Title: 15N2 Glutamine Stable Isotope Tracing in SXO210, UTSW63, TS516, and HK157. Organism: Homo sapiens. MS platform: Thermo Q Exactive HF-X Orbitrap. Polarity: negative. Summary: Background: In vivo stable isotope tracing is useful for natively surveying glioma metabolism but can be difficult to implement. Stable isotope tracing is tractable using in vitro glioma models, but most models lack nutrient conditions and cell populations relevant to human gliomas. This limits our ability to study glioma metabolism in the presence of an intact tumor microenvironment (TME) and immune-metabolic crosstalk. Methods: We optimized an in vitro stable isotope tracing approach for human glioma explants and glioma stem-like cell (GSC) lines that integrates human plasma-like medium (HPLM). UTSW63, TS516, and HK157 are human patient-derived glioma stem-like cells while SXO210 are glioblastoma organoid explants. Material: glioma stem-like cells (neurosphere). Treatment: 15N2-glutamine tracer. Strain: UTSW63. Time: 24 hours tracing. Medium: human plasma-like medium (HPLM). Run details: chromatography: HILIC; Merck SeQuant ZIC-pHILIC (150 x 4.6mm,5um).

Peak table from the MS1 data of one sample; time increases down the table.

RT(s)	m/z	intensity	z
66	748.529	2.1e5	1
66	724.529	2.0e5	-
66	726.544	1.9e5	1
66	75.009	1.8e5	-
66	842.592	1.8e5	-
66	279.163	1.7e5	-
66	722.513	1.6e5	1
66	301.217	1.4e5	-
66	251.201	1.3e5	-
66	321.210	1.3e5	-
66	367.358	1.3e5	-
66	915.597	1.3e5	-
66	773.534	1.2e5	-
66	295.264	1.2e5	-
66	820.570	1.2e5	-
66	911.566	1.1e5	-
66	333.210	1.1e5	-
66	913.581	1.1e5	-
66	740.524	1.1e5	-
66	698.513	1.1e5	-
66	111.009	1.0e5	-
66	778.576	1.0e5	-
66	249.153	9.6e4	-
66	337.184	9.5e4	-
66	764.544	9.3e4	-
66	846.587	8.9e4	-
66	129.019	7.2e4	-
66	237.124	6.8e4	-
66	780.591	6.8e4	-
66	184.963	6.6e4	-
66	699.497	6.5e4	-
66	135.045	6.2e4	-
66	101.042	5.9e4	-
66	728.524	5.2e4	-
67	220.083	5.8e5	-
67	744.555	3.0e5	1
67	225.072	2.9e5	-
67	840.576	2.8e5	1
67	700.529	2.6e5	1
67	303.233	2.5e5	1
67	319.194	2.3e5	-
67	114.936	2.3e5	-
67	236.096	2.1e5	-
67	835.535	2.1e5	1
67	295.137	1.9e5	-
67	838.561	1.9e5	1
67	307.195	1.8e5	-
67	225.186	1.7e5	-
67	323.168	1.7e5	-
67	183.012	1.4e5	-
67	787.533	1.2e5	-
67	883.534	1.1e5	-
67	224.034	1.0e5	-
67	495.273	1.0e5	-
67	794.571	9.8e4	-
67	239.201	9.5e4	-
67	688.492	9.5e4	-
67	329.248	9.4e4	-
67	543.296	8.3e4	-
67	70.817	7.8e4	-
67	659.412	7.7e4	-
67	307.158	7.3e4	-
67	729.563	6.8e4	-
67	509.288	5.8e4	-
67	233.041	4.9e4	-
67	120.038	4.8e4	-
69	255.307	5.7e5	1
69	255.159	4.4e5	1
69	283.351	2.9e5	-
69	224.855	1.8e5	-
69	760.513	1.5e5	1
69	311.269	1.0e5	-
69	859.534	8.8e4	-
69	299.201	8.8e4	-
69	101.080	7.4e4	-
69	187.097	7.0e4	-
69	662.476	6.7e4	-
69	236.021	4.8e4	-
69	156.007	4.6e4	-
70	255.226	4.4e5	-
70	96.960	1.3e5	-
70	181.035	1.2e5	-
70	306.252	8.7e4	-
70	225.025	8.6e4	-
70	145.050	7.4e4	-
70	221.082	6.4e4	-
70	311.068	6.0e4	-
71	118.004	3.3e5	-
71	812.545	3.1e5	-
71	165.041	2.6e5	-
71	269.212	2.0e5	-
71	814.561	1.9e5	-
71	714.508	1.8e5	-
71	213.186	1.8e5	-
71	728.560	1.6e5	-
71	764.524	1.4e5	-
71	770.570	1.3e5	-
71	847.626	1.1e5	-
71	833.519	8.6e4	-
71	297.148	8.5e4	-
71	163.076	8.4e4	-
71	251.141	8.1e4	-
71	704.514	7.8e4	-
71	255.212	7.5e4	-
71	725.532	7.0e4	-
71	239.096	6.4e4	-
71	762.585	6.3e4	-
71	113.061	5.6e4	-
72	107.956	1.2e5	-
72	317.250	9.3e4	-
72	269.139	8.8e4	-
72	810.529	8.7e4	-
72	276.070	7.0e4	-
72	77.014	5.1e4	-
72	137.012	5.1e4	-
73	257.176	6.2e5	1
73	211.056	3.1e5	-
73	283.177	1.8e5	-
73	299.259	1.2e5	-
73	804.613	9.9e4	-
73	717.527	7.8e4	-
73	213.149	4.2e4	-
74	786.529	2.5e5	-
74	761.581	1.3e5	-
74	271.228	1.2e5	-
74	220.037	9.6e4	-
74	463.265	9.0e4	-
74	221.131	8.4e4	-
74	99.009	8.0e4	-
74	309.171	7.6e4	-
74	255.258	6.3e4	-
74	244.982	6.1e4	-
74	198.014	5.3e4	-
74	179.024	3.9e4	-
76	72.993	5.9e5	-
76	185.154	2.2e5	-
76	245.935	2.1e5	-
76	145.999	2.0e5	-
76	205.026	1.2e5	-
76	351.221	1.1e5	-
76	348.275	9.8e4	-
76	263.047	9.0e4	-
76	270.207	7.4e4	-
76	166.016	7.3e4	-
76	142.051	6.8e4	-
76	185.057	6.0e4	-
76	223.099	4.9e4	-
76	379.252	4.0e4	-
77	212.078	1.9e5	-
77	165.979	1.3e5	-
77	86.025	8.8e4	-
77	162.982	8.3e4	-
77	173.515	6.0e4	-
78	171.139	4.3e5	-
78	145.015	1.1e5	-
78	218.030	5.1e4	-
78	99.045	5.0e4	-
79	211.963	2.0e5	-
79	170.028	2.0e5	-
79	158.911	8.0e4	-
79	155.071	6.5e4	-
79	163.971	6.1e4	-
79	253.144	5.9e4	-
80	85.004	8.4e4	-
80	276.111	7.9e4	-
80	580.362	7.6e4	-
80	210.005	6.6e4	-
80	261.067	6.1e4	-
80	367.358	4.2e4	-
80	115.921	4.2e4	-
81	236.078	1.2e5	-
81	209.154	7.3e4	-
81	188.111	5.5e4	-
81	689.496	5.4e4	-
82	93.009	3.1e5	-
82	149.994	2.9e5	-
82	160.015	2.1e5	-
82	94.963	1.5e5	-
82	197.040	6.8e4	-
82	151.040	6.6e4	-
82	180.024	6.4e4	-
82	103.040	5.3e4	-
82	240.016	5.2e4	-
82	125.006	4.4e4	-
84	225.007	8.5e4	-
84	166.016	7.5e4	-
85	193.100	3.8e5	1
85	96.970	1.8e5	-
85	255.309	9.7e4	-
85	283.353	6.5e4	-
85	821.573	4.8e4	-
85	144.002	4.6e4	-
86	137.027	2.3e5	-
86	146.024	2.1e5	-
86	249.032	1.7e5	-
86	168.949	6.9e4	-
86	305.033	3.6e4	-
87	213.018	3.0e5	-
87	162.019	5.1e4	-
88	212.015	1.3e5	-
88	170.997	4.6e4	-
89	143.035	7.9e4	-
89	126.031	5.7e4	-
89	839.563	3.8e4	-
89	193.015	3.4e4	-
91	138.019	2.6e5	-
91	137.018	2.1e5	-
91	212.079	2.0e5	-
91	209.094	1.3e5	-
91	182.019	9.3e4	-
91	127.003	8.0e4	-
91	185.014	7.8e4	-
91	225.007	7.5e4	-
91	185.057	6.8e4	-
91	182.988	5.5e4	-
91	236.021	5.4e4	-
91	160.949	4.4e4	-
91	289.011	4.3e4	-
91	90.010	3.5e4	-
91	123.020	3.4e4	-
91	199.026	3.2e4	-
92	167.020	2.1e5	-
92	85.999	1.9e5	-
92	173.515	6.8e4	-
92	780.590	5.4e4	-
92	105.017	4.2e4	-
93	221.082	1.9e5	-
93	108.983	7.4e4	-
93	236.105	6.9e4	-
93	255.237	6.3e4	-
93	283.175	5.3e4	-
93	161.018	4.4e4	-
93	92.025	3.8e4	-
93	218.030	3.6e4	-
94	126.009	1.0e5	-
94	73.018	6.7e4	-
94	117.055	5.9e4	-
94	130.957	5.7e4	-
94	136.969	5.1e4	-
94	729.563	3.6e4	-
94	162.982	3.3e4	-
95	150.989	4.8e4	-
95	367.046	3.7e4	-
96	177.092	1.0e5	-
96	196.026	9.6e4	-
96	127.003	9.5e4	-
96	160.935	5.9e4	-
96	143.103	5.4e4	-
96	152.939	4.3e4	-
96	185.082	4.2e4	-
96	296.006	4.0e4	-
97	186.013	3.6e5	-
97	96.977	3.1e5	-
97	168.031	2.6e5	-
97	88.004	1.9e5	-
97	72.009	1.9e5	-
97	133.004	1.8e5	-
97	502.293	1.2e5	-
97	116.972	6.1e4	-
97	463.766	4.9e4	-
97	213.015	3.5e4	-
99	100.004	2.1e5	-
99	187.134	1.8e5	-
99	252.016	1.2e5	-
99	83.025	6.3e4	-
99	184.964	6.0e4	-
99	163.971	5.6e4	-
99	237.124	5.5e4	-
99	135.915	5.4e4	-
99	137.991	4.2e4	-
99	110.025	4.0e4	-
99	76.957	3.6e4	-
99	156.993	3.4e4	-
100	98.948	4.7e5	-
100	480.309	1.2e5	-
100	321.220	7.7e4	-
100	174.509	6.6e4	-
100	135.985	6.6e4	-
100	222.975	5.9e4	-
100	464.314	5.2e4	-
100	139.975	5.0e4	-
100	140.986	4.9e4	-
100	196.065	4.6e4	-
100	105.017	3.9e4	-
100	179.024	3.5e4	-
101	500.278	9.0e4	-
101	245.021	5.8e4	-
101	305.033	4.9e4	-
101	110.036	3.8e4	-
101	418.069	3.5e4	-
101	252.035	3.4e4	-
102	125.025	2.6e5	-
102	212.028	1.1e5	-
102	91.040	7.0e4	-
102	185.118	6.6e4	-
102	122.024	6.5e4	-
102	155.947	6.5e4	-
102	157.050	6.3e4	-
102	145.050	4.6e4	-
102	137.029	4.3e4	-
103	160.010	4.2e5	-
103	96.977	3.3e5	-
103	167.993	2.0e5	-
103	153.020	1.9e5	-
103	164.994	1.5e5	-
103	180.005	1.2e5	-
103	117.034	9.0e4	-
103	230.051	7.1e4	-
103	74.007	6.4e4	-
103	215.021	5.1e4	-
104	129.092	4.9e5	-
104	251.032	2.4e5	-
104	212.079	2.0e5	-
104	121.004	1.9e5	-
104	195.079	1.6e5	-
104	136.948	1.2e5	-
104	182.521	1.0e5	-
104	355.073	8.8e4	-
104	144.002	7.3e4	-
104	161.994	7.1e4	-
104	246.057	5.9e4	-
104	192.098	4.6e4	-
105	200.129	6.2e5	1
105	163.076	4.6e5	-
105	165.979	1.9e5	-
105	96.985	1.1e5	-
105	166.016	9.0e4	-
105	554.346	6.0e4	-
107	102.950	3.5e5	-
107	82.954	3.2e5	-
107	211.963	1.9e5	-
107	100.940	1.5e5	-
107	121.999	1.5e5	-
107	80.965	1.4e5	-
107	74.033	8.1e4	-
107	300.890	7.0e4	-
107	292.891	6.3e4	-
107	185.998	6.0e4	-
107	135.031	3.9e4	-
108	236.861	5.6e5	-
108	222.884	4.9e5	-
108	238.858	3.5e5	-
108	148.999	3.1e5	-
108	478.294	2.9e5	1
108	261.036	2.2e5	-
108	348.038	1.4e5	-
108	183.926	1.4e5	-
108	132.020	1.3e5	-
108	321.028	1.0e5	-
108	77.014	7.3e4	-
108	165.007	6.0e4	-
108	77.636	4.7e4	-
108	349.022	4.6e4	-
109	224.040	4.7e5	-
109	112.985	4.4e5	-
109	197.010	4.2e5	-
109	169.015	3.8e5	-
109	171.102	3.0e5	-
109	224.857	2.6e5	-
109	160.015	2.4e5	-
109	139.938	2.2e5	-
109	193.026	1.7e5	-
109	156.001	1.4e5	-
109	183.013	1.2e5	-
109	109.942	1.2e5	-
109	255.087	1.2e5	-
109	621.304	1.0e5	-
109	213.005	9.7e4	-
109	84.951	9.7e4	-
109	199.900	9.0e4	-
109	120.020	6.2e4	-
109	78.967	6.0e4	-
109	179.024	6.0e4	-
109	142.051	6.0e4	-
109	126.019	5.9e4	-
109	223.099	5.7e4	-
109	313.078	5.2e4	-
110	213.963	4.4e5	-
110	110.007	1.7e5	-
110	85.004	9.2e4	-
110	186.007	8.0e4	-
110	726.544	7.2e4	-
110	222.015	5.5e4	-
110	142.004	5.0e4	-
111	132.923	1.4e5	-
111	241.039	1.3e5	-
111	163.971	5.6e4	-
111	73.018	5.4e4	-
111	135.916	5.4e4	-
112	138.002	1.4e5	-
112	158.975	1.2e5	-
112	115.920	1.1e5	-
112	197.048	9.4e4	-
112	77.969	7.7e4	-
112	141.923	7.3e4	-
112	137.029	4.6e4	-
112	385.111	4.2e4	-
114	95.980	5.1e5	-
114	232.037	3.5e5	1
114	136.943	2.9e5	-
